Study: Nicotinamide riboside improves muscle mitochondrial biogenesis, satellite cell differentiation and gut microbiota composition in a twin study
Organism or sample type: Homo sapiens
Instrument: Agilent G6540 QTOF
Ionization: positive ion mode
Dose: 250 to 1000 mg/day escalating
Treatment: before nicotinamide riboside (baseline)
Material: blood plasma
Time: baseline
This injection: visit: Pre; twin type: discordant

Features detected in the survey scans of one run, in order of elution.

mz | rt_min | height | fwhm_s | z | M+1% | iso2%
264.119 | 6.30 | 2.4e3 | 2 | - | - | -
365.106 | 6.30 | 2.4e3 | 4 | - | - | -
159.150 | 6.30 | 2.2e3 | 3 | - | - | -
191.041 | 6.30 | 2.2e3 | 5 | - | - | -
492.128 | 6.30 | 2.1e3 | 3 | 1 | 43 | -
477.162 | 6.30 | 2.1e3 | 2 | 1 | 21 | -
514.108 | 6.30 | 1.8e3 | 3 | - | - | -
346.057 | 6.30 | 1.7e3 | 2 | - | - | -
151.048 | 6.30 | 1.2e3 | 3 | - | - | -
196.148 | 6.30 | 6.3e2 | 6 | - | - | -
337.109 | 6.30 | 5.9e2 | 3 | - | - | -
521.130 | 6.30 | 5.0e2 | 3 | - | - | -
494.012 | 6.30 | 4.2e2 | 2 | - | - | -
344.061 | 6.30 | 4.2e2 | 2 | - | - | -
478.037 | 6.31 | 2.4e3 | 4 | 1 | 22 | -
369.047 | 6.31 | 2.2e3 | 4 | 1 | 19 | 25
315.127 | 6.31 | 1.9e3 | 2 | - | - | -
488.131 | 6.31 | 1.7e3 | 2 | - | - | -
809.524 | 6.31 | 1.0e3 | 4 | 1 | 67 | -
537.097 | 6.31 | 9.6e2 | 3 | - | - | -
682.160 | 6.31 | 9.1e2 | 2 | 1 | 30 | -
359.093 | 6.31 | 7.0e2 | 5 | - | - | -
345.070 | 6.31 | 5.0e2 | 2 | - | - | -
656.046 | 6.31 | 4.5e2 | 2 | - | - | -
646.086 | 6.31 | 4.2e2 | 2 | - | - | -
184.145 | 6.32 | 2.1e3 | 6 | - | - | -
331.093 | 6.32 | 1.5e3 | 3 | - | - | -
129.066 | 6.32 | 9.7e2 | 4 | - | - | -
203.066 | 6.32 | 5.0e2 | 5 | - | - | -
209.136 | 6.32 | 3.9e2 | 6 | - | - | -
439.383 | 6.33 | 6.7e2 | 10 | - | - | -
316.321 | 6.33 | 4.5e2 | 12 | - | - | -
383.398 | 6.34 | 1.3e3 | 6 | - | - | -
435.322 | 6.34 | 6.8e2 | 29 | - | - | -
237.169 | 6.34 | 6.5e2 | 13 | - | - | -
242.021 | 6.34 | 5.5e2 | 6 | - | - | -
377.974 | 6.34 | 4.6e2 | 4 | - | - | -
538.539 | 6.34 | 4.3e2 | 31 | - | - | -
382.377 | 6.35 | 9.5e2 | 4 | - | - | -
387.928 | 6.35 | 4.9e2 | 6 | - | - | -
